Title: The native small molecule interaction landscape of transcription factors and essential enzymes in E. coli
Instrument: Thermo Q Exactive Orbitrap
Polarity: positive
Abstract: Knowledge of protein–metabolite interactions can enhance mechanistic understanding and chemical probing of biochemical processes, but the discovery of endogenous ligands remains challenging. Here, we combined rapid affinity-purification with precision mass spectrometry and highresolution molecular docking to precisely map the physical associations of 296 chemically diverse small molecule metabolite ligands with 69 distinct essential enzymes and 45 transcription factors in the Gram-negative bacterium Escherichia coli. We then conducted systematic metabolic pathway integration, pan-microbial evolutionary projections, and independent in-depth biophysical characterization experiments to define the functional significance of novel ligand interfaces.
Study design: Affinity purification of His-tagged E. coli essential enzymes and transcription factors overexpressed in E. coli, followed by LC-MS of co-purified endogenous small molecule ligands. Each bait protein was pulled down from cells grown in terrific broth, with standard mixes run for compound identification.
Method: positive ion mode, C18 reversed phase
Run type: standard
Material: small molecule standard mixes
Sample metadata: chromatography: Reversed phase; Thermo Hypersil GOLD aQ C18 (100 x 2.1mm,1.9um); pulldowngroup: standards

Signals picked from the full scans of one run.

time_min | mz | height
4.15 | 155.107 | 2.7e4
4.15 | 351.179 | 2.7e4
4.15 | 358.949 | 2.1e4
4.17 | 335.098 | 2.9e5
4.17 | 367.120 | 2.2e5
4.17 | 153.602 | 2.1e5
4.17 | 271.054 | 1.6e5
4.17 | 173.962 | 1.5e5
4.17 | 339.053 | 9.0e4
4.17 | 318.095 | 8.6e4
4.17 | 151.630 | 8.0e4
4.17 | 239.076 | 7.6e4
4.17 | 274.045 | 6.4e4
4.17 | 214.041 | 5.2e4
4.17 | 316.173 | 4.5e4
4.17 | 269.175 | 4.5e4
4.17 | 443.233 | 4.2e4
4.17 | 152.604 | 3.9e4
4.17 | 175.075 | 3.6e4
4.17 | 408.124 | 3.6e4
4.17 | 239.059 | 3.6e4
4.17 | 277.917 | 3.5e4
4.17 | 170.097 | 3.4e4
4.17 | 168.917 | 2.8e4
4.17 | 360.447 | 2.3e4
4.17 | 280.941 | 2.2e4
4.19 | 305.120 | 2.7e5
4.19 | 485.238 | 1.8e5
4.19 | 246.014 | 1.5e5
4.19 | 377.105 | 1.4e5
4.19 | 367.075 | 1.3e5
4.19 | 349.110 | 1.3e5
4.19 | 238.144 | 1.3e5
4.19 | 351.148 | 1.3e5
4.19 | 175.112 | 8.7e4
4.19 | 467.228 | 8.6e4
4.19 | 287.109 | 7.9e4
4.19 | 311.058 | 7.3e4
4.19 | 219.138 | 6.8e4
4.19 | 325.073 | 6.5e4
